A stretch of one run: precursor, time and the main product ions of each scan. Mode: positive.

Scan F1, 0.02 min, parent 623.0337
204.9708 (38)
245.9377 (41)
247.9337 (38)
269.9384 (55)
287.9474 (46)
289.9443 (68)
290.9234 (53)
291.9435 (49)
331.9553 (127)
333.9463 (41)
349.9662 (40)
351.9589 (85)
353.9550 (72)
373.9619 (35)
393.9706 (243)
395.9612 (51)
411.9748 (34)
413.9751 (146)
415.9728 (136)
455.9895 (187)
457.9862 (71)
475.9929 (264)
477.9895 (430)
478.9904 (46)
494.0114 (38)
540.0059 (965)
541.0081 (121)
558.0159 (310)
559.0109 (45)
602.0213 (36)
623.0309 (999)

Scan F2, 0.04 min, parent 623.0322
269.9369 (35)
287.9475 (52)
289.9431 (69)
290.9264 (34)
291.9413 (36)
309.9554 (34)
331.9566 (128)
333.9479 (43)
349.9627 (35)
351.9620 (59)
353.9592 (54)
371.9655 (33)
373.9637 (51)
393.9700 (197)
395.9635 (41)
413.9747 (142)
415.9710 (153)
416.9726 (36)
455.9853 (198)
457.9872 (60)
475.9955 (198)
477.9894 (449)
478.9934 (39)
540.0068 (964)
541.0076 (128)
558.0175 (289)
559.0256 (41)
623.0320 (999)

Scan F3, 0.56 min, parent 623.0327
125.9909 (38)
204.9713 (48)
247.9327 (41)
269.9364 (46)
287.9453 (63)
289.9406 (90)
291.9409 (52)
309.9525 (35)
311.9508 (47)
329.9597 (50)
331.9522 (134)
333.9533 (45)
351.9594 (78)
352.9468 (46)
353.9518 (76)
373.9608 (40)
391.9747 (38)
393.9696 (193)
395.9638 (42)
413.9729 (169)
415.9712 (129)
455.9875 (261)
457.9776 (90)
475.9920 (268)
476.9892 (40)
477.9851 (365)
478.9861 (53)
540.0070 (982)
541.0112 (116)
558.0184 (361)
559.0284 (35)
623.0303 (999)

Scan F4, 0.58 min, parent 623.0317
204.9766 (54)
245.9371 (36)
247.9324 (39)
267.9402 (45)
269.9368 (49)
274.9365 (39)
287.9497 (62)
289.9406 (82)
290.9223 (70)
291.9395 (44)
309.9557 (34)
311.9405 (49)
329.9541 (35)
331.9531 (73)
333.9492 (37)
349.9692 (37)
351.9576 (89)
352.9478 (39)
353.9581 (60)
373.9683 (61)
393.9704 (238)
395.9666 (44)
411.9808 (48)
413.9764 (134)
415.9742 (148)
455.9861 (256)
457.9852 (62)
475.9379 (50)
475.9912 (248)
477.9901 (394)
478.9902 (41)
540.0031 (999)
541.0106 (123)
558.0197 (342)
559.0134 (43)
623.0317 (887)

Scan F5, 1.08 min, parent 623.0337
125.9902 (33)
204.9751 (45)
245.9377 (40)
269.9377 (54)
287.9499 (77)
289.9334 (66)
290.9290 (57)
291.9372 (57)
309.9566 (44)
329.9513 (55)
331.9551 (167)
333.9492 (81)
349.9671 (38)
351.9601 (103)
352.9431 (49)
353.9554 (51)
373.9619 (44)
393.9689 (281)
395.9609 (41)
413.9766 (180)
415.9736 (146)
455.9886 (232)
457.9828 (55)
475.9910 (270)
477.9905 (406)
478.9908 (60)
540.0051 (999)
541.0081 (150)
558.0167 (361)
623.0321 (898)

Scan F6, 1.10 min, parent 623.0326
125.9903 (42)
204.9729 (41)
247.9317 (35)
248.9774 (37)
269.9372 (44)
274.9323 (37)
287.9461 (60)
289.9456 (96)
290.9206 (41)
291.9399 (49)
311.9488 (44)
329.9583 (51)
331.9543 (140)
333.9451 (45)
349.9654 (38)
351.9557 (112)
352.9362 (39)
353.9526 (79)
354.9398 (35)
373.9650 (62)
393.9720 (244)
395.9717 (42)
413.9766 (202)
415.9714 (186)
416.9467 (36)
455.9861 (210)
457.9838 (64)
475.9896 (237)
477.9892 (403)
478.9861 (46)
540.0042 (999)
541.0068 (152)
558.0167 (361)
559.0182 (51)
602.0197 (37)
623.0295 (878)

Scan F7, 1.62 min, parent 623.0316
204.9754 (35)
269.9326 (31)
287.9448 (47)
289.9427 (77)
290.9238 (33)
291.9388 (37)
309.9540 (38)
329.9544 (35)
331.9551 (120)
333.9454 (44)
351.9606 (97)
352.9472 (33)
353.9533 (51)
371.9644 (40)
373.9757 (40)
393.9697 (218)
395.9693 (48)
413.9787 (159)
414.9727 (31)
415.9688 (118)
416.9563 (35)
455.9854 (230)
457.9833 (53)
475.9931 (260)
476.9958 (31)
477.9901 (387)
478.9827 (41)
540.0058 (999)
541.0093 (112)
558.0176 (294)
559.0127 (34)
623.0325 (928)

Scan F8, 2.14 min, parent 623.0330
204.9705 (31)
269.9371 (54)
287.9458 (53)
289.9383 (83)
290.9278 (52)
291.9331 (48)
292.9229 (49)
309.9552 (36)
311.9474 (38)
329.9615 (43)
331.9545 (153)
332.9375 (36)
333.9497 (39)
349.9630 (38)
351.9622 (62)
352.9489 (37)
353.9578 (51)
371.9695 (39)
373.9651 (55)
393.9713 (242)
395.9675 (47)
413.9738 (117)
415.9723 (165)
416.9577 (35)
455.9872 (219)
457.9870 (73)
475.9954 (220)
477.9889 (426)
478.9893 (65)
494.0057 (33)
540.0060 (999)
541.0029 (107)
558.0150 (319)
602.0242 (32)
623.0300 (947)

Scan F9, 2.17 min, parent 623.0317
125.9906 (34)
204.9709 (30)
267.9384 (33)
269.9393 (41)
274.9346 (30)
287.9496 (35)
289.9459 (68)
290.9322 (50)
291.9420 (50)
310.9994 (30)
311.9429 (36)
331.9519 (137)
333.9485 (32)
349.9661 (38)
351.9579 (101)
352.9467 (38)
353.9535 (47)
354.9464 (39)
373.9623 (34)
391.9774 (33)
393.9690 (253)
395.9668 (42)
413.9761 (140)
415.9749 (147)
416.9672 (34)
455.9830 (195)
457.9833 (70)
475.9954 (255)
477.9912 (421)
478.9752 (43)
540.0064 (999)
541.0116 (132)
558.0179 (331)
559.0210 (50)
602.0215 (31)
623.0333 (881)

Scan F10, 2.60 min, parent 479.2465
114.0530 (74)
116.0699 (294)
117.0661 (72)
119.0464 (70)
135.0621 (59)
136.0745 (999)
137.0840 (105)
142.0845 (78)
157.0789 (61)
173.0659 (55)
173.1227 (62)
183.1111 (168)
184.1116 (61)
187.1066 (60)
201.1213 (96)
219.1145 (89)
230.1477 (56)
232.1900 (66)
237.0871 (89)
237.1140 (134)
238.0975 (59)
259.9831 (55)
271.1003 (66)
275.1191 (56)
279.1365 (153)
282.1432 (71)
342.1467 (56)
346.1577 (59)
346.1871 (85)
371.0714 (102)

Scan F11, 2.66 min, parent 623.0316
125.9931 (57)
269.9348 (53)
287.9482 (48)
289.9438 (77)
290.9274 (58)
291.9303 (38)
309.9542 (36)
311.9440 (53)
329.9583 (58)
331.9540 (117)
333.9512 (56)
351.9573 (111)
353.9597 (56)
391.9796 (40)
393.9698 (245)
395.9685 (42)
411.9789 (51)
413.9764 (147)
415.9721 (151)
455.9868 (223)
457.9844 (65)
475.9926 (228)
477.9887 (442)
478.9825 (40)
540.0059 (999)
541.0062 (107)
558.0139 (341)
559.0204 (57)
623.0302 (903)

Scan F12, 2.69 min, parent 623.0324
125.9884 (34)
204.9744 (43)
269.9399 (29)
287.9460 (60)
289.9436 (73)
290.9240 (32)
291.9377 (58)
331.9544 (123)
351.9581 (86)
353.9555 (48)
371.9691 (30)
373.9640 (43)
391.9736 (40)
393.9689 (227)
395.9661 (35)
411.9772 (45)
413.9776 (169)
414.9659 (32)
415.9675 (153)
455.9868 (148)
457.9846 (58)
475.9931 (265)
477.9880 (384)
478.9836 (46)
540.0060 (999)
541.0101 (105)
558.0168 (319)
559.0173 (43)
602.0145 (30)
623.0316 (950)

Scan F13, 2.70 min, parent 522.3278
116.0719 (66)
121.0304 (32)
126.0544 (47)
133.0823 (37)
167.1301 (61)
177.0926 (42)
182.0856 (35)
185.1636 (139)
195.1178 (140)
196.1110 (49)
213.0521 (39)
213.0867 (94)
213.1250 (999)
213.1596 (61)
214.1338 (54)
215.1185 (43)
221.0392 (33)
231.0853 (38)
239.1409 (52)
244.0822 (33)
264.0409 (43)
270.1025 (53)
297.1103 (33)
301.0336 (34)
301.1036 (33)
302.1433 (46)
310.0972 (41)
310.1767 (541)
311.1767 (142)
312.1510 (49)
364.0769 (35)
468.2256 (40)
503.2151 (33)
520.2364 (46)

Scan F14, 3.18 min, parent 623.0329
125.9913 (48)
204.9700 (50)
245.9359 (35)
247.9372 (44)
248.9796 (46)
267.9427 (45)
269.9358 (62)
287.9440 (52)
289.9428 (71)
290.9295 (68)
291.9427 (39)
311.9464 (61)
329.9540 (37)
331.9537 (126)
333.9483 (55)
349.9631 (46)
351.9589 (85)
352.9471 (49)
353.9465 (45)
373.9610 (82)
391.9722 (34)
393.9727 (225)
395.9731 (43)
411.9832 (50)
413.9774 (187)
415.9727 (156)
455.9882 (271)
457.9831 (75)
475.9934 (252)
477.9890 (341)
478.9914 (55)
540.0062 (999)
541.0078 (141)
558.0184 (391)
559.0158 (73)
623.0331 (858)

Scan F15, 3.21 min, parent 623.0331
204.9729 (35)
269.9333 (64)
274.9350 (53)
287.9457 (44)
289.9419 (74)
290.9239 (38)
291.9391 (47)
309.9517 (40)
311.9467 (38)
329.9578 (42)
331.9519 (145)
333.9496 (47)
349.9562 (33)
351.9572 (79)
353.9541 (63)
354.9412 (30)
373.9650 (69)
391.9801 (37)
393.9697 (258)
395.9696 (45)
411.9768 (39)
413.9732 (163)
415.9707 (136)
416.9622 (34)
455.9875 (224)
457.9823 (64)
475.9959 (240)
477.9890 (365)
478.9832 (50)
493.9982 (29)
519.9926 (30)
540.0063 (999)
541.0040 (118)
558.0181 (265)
559.0217 (44)
623.0305 (836)

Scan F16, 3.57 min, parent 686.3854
116.0699 (69)
117.0761 (40)
147.0670 (55)
169.0962 (37)
185.1641 (48)
213.0758 (35)
213.1235 (999)
214.1196 (759)
215.1262 (100)
216.1278 (33)
225.0402 (52)
228.1308 (47)
239.0651 (40)
282.1827 (36)
285.0108 (36)
299.0609 (39)
302.0955 (33)
311.1761 (93)
327.2047 (119)
328.1663 (49)
328.2076 (42)
340.1565 (36)
360.1845 (42)
361.1908 (51)
369.1833 (38)
373.2089 (45)
424.2508 (38)
446.2658 (43)
447.2694 (39)
449.2241 (34)
472.2109 (33)
474.2522 (42)
475.2581 (41)
540.0227 (35)
622.0231 (151)
623.0033 (33)

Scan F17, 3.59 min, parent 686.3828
116.0723 (54)
117.0727 (90)
120.0821 (50)
156.0590 (39)
197.0915 (72)
213.0875 (130)
213.1207 (999)
214.0697 (50)
214.1162 (614)
215.1221 (61)
215.1337 (84)
217.1455 (64)
220.0940 (50)
239.0908 (47)
283.1743 (41)
293.9784 (41)
299.1870 (54)
303.0109 (43)
312.0657 (44)
327.1539 (39)
327.1996 (184)
359.0280 (46)
393.9581 (56)
409.2092 (39)
418.1371 (42)
429.0999 (63)
429.2313 (46)
438.1942 (46)
449.1933 (41)
452.0404 (41)
465.1932 (42)
477.9914 (39)
555.1992 (40)
621.9977 (128)
622.0317 (120)
651.2720 (39)

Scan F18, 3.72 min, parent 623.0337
125.9898 (42)
168.0016 (34)
204.9741 (35)
245.9276 (35)
247.9346 (37)
267.9458 (36)
269.9369 (62)
287.9456 (54)
288.9320 (34)
289.9422 (69)
290.9308 (60)
291.9399 (44)
311.9511 (40)
329.9586 (35)
331.9536 (131)
333.9472 (41)
351.9605 (102)
353.9586 (73)
373.9612 (45)
393.9672 (248)
395.9602 (36)
413.9748 (143)
415.9688 (130)
416.9641 (46)
455.9849 (209)
457.9811 (61)
475.9951 (294)
476.9964 (42)
477.9889 (384)
478.9905 (57)
540.0067 (999)
541.0080 (123)
558.0161 (331)
559.0148 (51)
623.0298 (871)

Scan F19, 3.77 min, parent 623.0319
125.9900 (38)
245.9379 (40)
247.9330 (35)
269.9372 (53)
287.9476 (41)
289.9428 (79)
290.9278 (60)
291.9372 (51)
329.9551 (37)
331.9504 (120)
333.9467 (45)
349.9659 (40)
351.9582 (97)
352.9464 (34)
353.9570 (71)
373.9641 (59)
391.9766 (37)
393.9698 (275)
395.9722 (53)
411.9844 (43)
413.9770 (175)
415.9726 (152)
416.9621 (52)
455.9889 (218)
457.9850 (69)
475.9948 (290)
476.9980 (33)
477.9897 (408)
478.9911 (49)
540.0059 (999)
541.0099 (128)
558.0172 (354)
559.0115 (33)
623.0338 (986)

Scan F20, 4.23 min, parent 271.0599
95.0493 (49)
115.0023 (42)
119.0431 (57)
129.0684 (41)
134.1258 (37)
145.0170 (37)
145.0319 (48)
145.0703 (41)
153.0185 (148)
154.0177 (40)
155.0883 (44)
159.0385 (82)
165.0085 (40)
170.9918 (42)
185.0613 (55)
187.0304 (46)
190.1212 (48)
204.9610 (40)
212.1063 (41)
215.0521 (48)
215.0820 (42)
241.0450 (38)
241.1372 (59)
243.0605 (51)
255.1633 (60)
259.1704 (37)
271.0620 (999)

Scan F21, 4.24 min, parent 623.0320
125.9911 (46)
245.9374 (38)
269.9352 (34)
287.9474 (49)
289.9407 (69)
290.9264 (37)
291.9351 (48)
309.9486 (33)
311.9439 (38)
329.9568 (49)
331.9548 (121)
332.9342 (34)
333.9465 (32)
349.9676 (42)
351.9562 (88)
352.9478 (37)
353.9547 (53)
373.9602 (45)
391.9752 (44)
393.9714 (245)
395.9685 (35)
411.9773 (40)
413.9734 (152)
415.9733 (158)
416.9568 (36)
455.9859 (219)
457.9812 (69)
475.9918 (245)
477.9879 (351)
478.9870 (60)
494.0014 (32)
540.0073 (999)
541.0106 (99)
558.0186 (345)
559.0065 (37)
623.0311 (887)

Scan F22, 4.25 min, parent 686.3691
126.0184 (47)
149.1290 (34)
151.0514 (26)
161.1310 (36)
169.0543 (40)
175.1470 (30)
187.0735 (128)
189.1564 (38)
201.1649 (77)
203.1494 (20)
208.0148 (20)
208.0656 (36)
214.1733 (20)
215.1787 (95)
229.1906 (26)
257.1965 (34)
288.1273 (51)
300.1232 (21)
302.1445 (45)
321.2513 (87)
330.1667 (29)
339.2556 (84)
340.2681 (26)
356.1859 (26)
464.1327 (24)
464.1861 (51)
464.2805 (999)
465.2836 (389)
466.1714 (21)
466.2104 (31)
466.2801 (74)
467.2892 (21)
482.2853 (35)
486.2678 (79)
504.2806 (59)
523.2787 (23)

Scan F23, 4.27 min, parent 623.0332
125.9904 (35)
269.9380 (51)
287.9454 (43)
289.9433 (87)
290.9272 (54)
291.9401 (42)
309.9507 (38)
311.9458 (35)
329.9597 (43)
331.9539 (112)
333.9493 (47)
349.9636 (43)
351.9583 (71)
352.9443 (44)
353.9534 (67)
373.9656 (47)
391.9732 (34)
393.9695 (215)
395.9648 (50)
413.9762 (141)
415.9689 (139)
416.9594 (35)
455.9870 (192)
457.9830 (81)
475.9949 (240)
477.9901 (418)
478.9825 (66)
540.0058 (999)
541.0071 (98)
558.0194 (333)
623.0325 (978)

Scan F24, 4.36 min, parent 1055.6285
126.0214 (26)
379.2975 (36)
422.2375 (58)
480.2763 (71)
498.2848 (28)
502.2986 (70)
503.2909 (23)
504.3138 (999)
505.3165 (295)
506.3169 (94)
520.2710 (107)
521.2747 (33)
522.3256 (192)
523.3277 (64)
540.3284 (50)
558.3446 (21)

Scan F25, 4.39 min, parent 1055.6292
379.2971 (52)
424.2499 (31)
462.2677 (28)
464.2819 (369)
465.2853 (101)
466.2852 (20)
480.2763 (22)
482.2914 (80)
483.2935 (23)
500.3011 (27)
504.3127 (999)
505.3161 (305)
506.3155 (70)
522.3235 (99)
523.3264 (31)
540.3335 (23)

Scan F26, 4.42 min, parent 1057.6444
379.2992 (65)
424.2526 (39)
464.2816 (483)
465.2828 (153)
466.2822 (39)
482.2910 (77)
483.2997 (24)
500.2996 (27)
504.3132 (999)
505.3143 (325)
506.3129 (82)
522.3217 (88)
523.3275 (35)
540.3375 (24)

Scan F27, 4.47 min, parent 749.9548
339.2677 (34)
464.2813 (999)
465.2845 (310)
466.2825 (92)
482.2925 (110)
483.2948 (40)
500.3011 (21)

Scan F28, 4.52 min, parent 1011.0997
464.1642 (30)
464.2821 (997)
465.2846 (319)
466.2821 (99)
482.2912 (411)
483.2973 (107)
484.2946 (47)
486.2683 (29)
500.3047 (168)
501.3010 (49)
504.2748 (97)
505.2820 (43)
522.2856 (999)
523.2883 (263)
524.2877 (95)
525.2820 (29)
981.5963 (24)
999.6052 (82)
1000.6018 (54)
1001.6088 (25)

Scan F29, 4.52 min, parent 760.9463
148.0026 (47)
201.1612 (24)
215.1783 (20)
339.2676 (24)
464.2816 (999)
465.2851 (328)
466.2807 (92)
482.2932 (162)
483.2950 (44)
486.2607 (268)
487.2699 (81)
488.2635 (30)
500.3026 (31)
504.2737 (307)
505.2750 (72)
506.2789 (28)
522.2853 (599)
523.2894 (200)
524.2880 (60)

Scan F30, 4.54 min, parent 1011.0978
464.1451 (25)
464.2817 (999)
465.2842 (265)
466.2828 (94)
467.2838 (34)
482.2945 (384)
483.2975 (109)
484.2926 (46)
486.2698 (38)
500.3056 (137)
501.3042 (42)
504.2754 (113)
505.2738 (46)
522.2859 (877)
523.2860 (344)
524.2872 (96)
999.6110 (87)
1000.6094 (44)
1001.5977 (30)

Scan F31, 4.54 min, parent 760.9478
126.0245 (21)
148.0027 (35)
201.1667 (24)
208.0640 (23)
339.2726 (46)
464.2810 (999)
465.2839 (317)
466.2881 (94)
482.2919 (130)
483.2959 (49)
486.2670 (244)
487.2673 (73)
500.3036 (22)
504.2749 (323)
505.2808 (92)
506.2778 (21)
522.2859 (643)
523.2875 (197)
524.2834 (53)

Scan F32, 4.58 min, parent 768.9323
126.0179 (21)
208.0633 (37)
215.1736 (20)
270.1659 (21)
321.2563 (35)
339.2641 (88)
464.2836 (999)
465.2853 (361)
466.2818 (129)
467.2764 (29)
482.2897 (106)
483.3060 (21)
486.2624 (67)
501.2237 (21)
502.2283 (78)
504.2322 (22)
504.2754 (80)
505.2729 (32)
520.2397 (45)
522.2856 (234)
523.2950 (62)

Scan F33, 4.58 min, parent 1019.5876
339.2715 (22)
464.2827 (999)
465.2845 (291)
466.2464 (46)
466.2856 (88)
467.2832 (28)
482.2930 (337)
483.2947 (114)
484.2954 (39)
500.2997 (151)
501.3087 (67)
502.2969 (28)
504.2746 (77)
505.2940 (23)
522.1944 (42)
522.2873 (819)
523.2891 (183)
524.2870 (44)
544.2559 (45)
965.5007 (55)
967.5069 (24)
983.5267 (25)
984.5031 (20)
999.5726 (31)
999.6237 (38)
1000.6153 (32)
1001.5335 (34)
1002.5030 (26)
1002.5485 (28)

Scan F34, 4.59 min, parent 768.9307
126.0209 (26)
149.1310 (21)
161.1253 (22)
201.1646 (34)
208.0647 (44)
339.2650 (71)
382.2065 (22)
464.1815 (35)
464.2827 (999)
465.2847 (322)
466.2764 (83)
482.2994 (89)
486.2656 (94)
500.3085 (21)
502.2362 (70)
503.1878 (21)
504.1984 (27)
504.2739 (113)
505.2731 (21)
522.2865 (187)
523.2829 (56)

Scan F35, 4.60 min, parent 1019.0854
464.2814 (999)
465.2866 (316)
466.2866 (109)
467.2891 (25)
482.1996 (30)
482.2927 (378)
483.2907 (119)
484.2953 (24)
486.2647 (23)
500.2993 (132)
501.3004 (37)
502.3007 (32)
504.2735 (90)
517.3234 (25)
522.2842 (659)
523.2901 (206)
524.2886 (50)
544.2766 (28)
965.5149 (39)
966.5114 (36)
983.5057 (29)
999.5999 (53)
1000.6165 (33)
1001.5167 (32)
1001.5604 (29)

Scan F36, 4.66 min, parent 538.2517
95.0868 (44)
105.0723 (25)
106.0297 (29)
107.0836 (30)
119.0825 (39)
121.1050 (53)
123.0531 (43)
145.0979 (33)
161.1278 (42)
167.0709 (27)
184.0795 (58)
207.0759 (33)
211.1423 (31)
213.1651 (34)
215.1302 (36)
215.1778 (24)
239.1821 (34)
241.1978 (29)
245.1897 (29)
250.1103 (36)
255.1930 (39)
327.0829 (44)
330.1859 (29)
367.2988 (26)
380.2861 (36)
464.2935 (29)
486.2274 (26)
502.1929 (78)
502.2328 (137)
504.3112 (49)
520.1512 (31)
520.2363 (176)
521.2496 (99)
522.2490 (44)
522.3182 (25)
538.2495 (999)

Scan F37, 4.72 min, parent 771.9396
147.9953 (66)
148.0208 (40)
156.1133 (43)
189.1204 (44)
201.1680 (92)
208.0716 (41)
288.1247 (38)
339.2619 (45)
340.2771 (40)
383.2046 (40)
419.2082 (49)
464.1953 (55)
464.2800 (999)
465.2224 (73)
465.2826 (324)
466.2805 (135)
467.2759 (105)
482.2343 (44)
482.2932 (122)
483.2936 (63)
486.2104 (62)
486.2604 (286)
487.2616 (111)
502.1801 (39)
502.2188 (54)
504.2757 (234)
505.2494 (62)
506.3035 (55)
522.2050 (135)
522.2816 (769)
523.1550 (41)
523.2813 (188)
524.2944 (62)
544.2626 (82)
545.2690 (55)
546.2656 (41)

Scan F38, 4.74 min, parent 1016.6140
201.1635 (24)
381.3123 (43)
399.3169 (31)
463.2835 (22)
464.2823 (999)
465.2820 (301)
466.2870 (101)
467.2814 (23)
481.2851 (22)
482.2065 (68)
482.2913 (435)
483.2978 (132)
484.2904 (59)
486.2620 (24)
500.3047 (245)
501.3066 (67)
502.3096 (40)
504.2731 (54)
517.3312 (28)
522.1804 (30)
522.2849 (278)
523.2792 (51)
999.6159 (25)
1000.5866 (21)

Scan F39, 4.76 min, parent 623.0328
125.9901 (34)
269.9370 (40)
287.9419 (44)
289.9415 (70)
290.9265 (39)
291.9398 (47)
292.9247 (37)
329.9592 (45)
331.9540 (105)
333.9494 (33)
351.9591 (107)
352.9483 (34)
353.9492 (34)
373.9617 (38)
393.9723 (216)
395.9714 (45)
413.9767 (156)
415.9699 (126)
416.9588 (33)
455.9858 (237)
457.9855 (54)
475.9933 (193)
477.9921 (392)
478.9962 (48)
540.0068 (999)
541.0088 (116)
558.0160 (308)
559.0259 (32)
623.0314 (844)

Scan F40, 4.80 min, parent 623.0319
269.9352 (41)
287.9467 (52)
289.9428 (83)
290.9314 (45)
291.9389 (41)
309.9542 (53)
331.9505 (94)
333.9508 (55)
351.9608 (90)
352.9464 (38)
353.9536 (47)
373.9655 (36)
393.9711 (219)
413.9756 (176)
415.9744 (180)
455.9873 (245)
457.9844 (72)
475.9931 (216)
477.9921 (432)
478.9923 (46)
539.8962 (45)
540.0064 (999)
541.0095 (139)
558.0179 (311)
559.0203 (52)
623.0311 (986)

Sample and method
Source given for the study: animalia
Acquired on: maXis
Preparation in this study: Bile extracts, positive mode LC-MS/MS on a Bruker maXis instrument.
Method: positive mode LC-MS/MS, maXis
Material: bile
Project: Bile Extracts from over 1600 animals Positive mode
